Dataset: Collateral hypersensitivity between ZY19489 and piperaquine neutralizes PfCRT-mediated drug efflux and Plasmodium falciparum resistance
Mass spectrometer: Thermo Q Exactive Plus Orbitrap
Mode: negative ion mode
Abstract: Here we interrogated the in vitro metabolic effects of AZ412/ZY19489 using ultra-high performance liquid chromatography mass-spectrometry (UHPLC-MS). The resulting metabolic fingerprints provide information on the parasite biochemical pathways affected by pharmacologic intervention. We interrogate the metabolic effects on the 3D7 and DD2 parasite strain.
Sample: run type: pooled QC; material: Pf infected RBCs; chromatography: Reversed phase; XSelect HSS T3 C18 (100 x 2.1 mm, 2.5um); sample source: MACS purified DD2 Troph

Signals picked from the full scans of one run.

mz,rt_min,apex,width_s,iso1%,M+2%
213.113,14.45,7.5e4,19,-,-
474.034,14.46,2.7e5,5,11,-
205.072,14.46,1.7e5,7,-,-
176.926,14.46,1.2e5,5,-,-
173.046,14.46,1.2e5,8,-,-
208.062,14.46,1.1e5,5,-,-
137.061,14.46,8.6e4,11,-,-
256.971,14.46,7.2e4,5,-,-
191.056,14.46,6.7e4,8,-,-
334.958,14.47,4.6e5,5,7,-
518.903,14.47,1.1e5,5,-,-
219.563,14.47,9.3e4,6,-,-
167.979,14.47,8.9e4,5,-,-
194.967,14.47,7.6e4,6,-,-
173.009,14.48,3.0e5,6,-,-
200.129,14.48,2.2e5,15,-,-
192.972,14.48,1.5e5,5,-,-
155.068,14.48,9.9e4,10,-,-
203.056,14.51,2.4e5,14,-,-
153.056,14.51,1.9e5,8,-,-
268.192,14.51,1.4e5,11,17,-
156.067,14.51,1.1e5,28,-,-
246.135,14.52,9.2e4,76,-,-
189.077,14.53,5.6e5,8,10,-
153.016,14.53,3.8e5,27,-,-
185.082,14.53,2.5e5,17,10,-
179.015,14.53,8.0e4,18,-,-
195.027,14.54,1.2e5,18,-,-
127.077,14.54,9.2e4,20,-,-
174.940,14.54,8.7e4,4,-,-
217.089,14.54,7.2e4,9,-,-
168.981,14.56,9.0e4,6,-,-
199.098,14.56,7.9e4,10,-,-
224.057,14.57,8.0e4,5,-,-
191.093,14.58,5.3e5,37,-,-
211.098,14.59,3.5e5,7,-,-
201.094,14.59,6.8e4,9,-,-
161.082,14.60,4.8e5,8,8,-
452.953,14.60,1.6e5,5,-,-
277.992,14.60,8.1e4,5,-,-
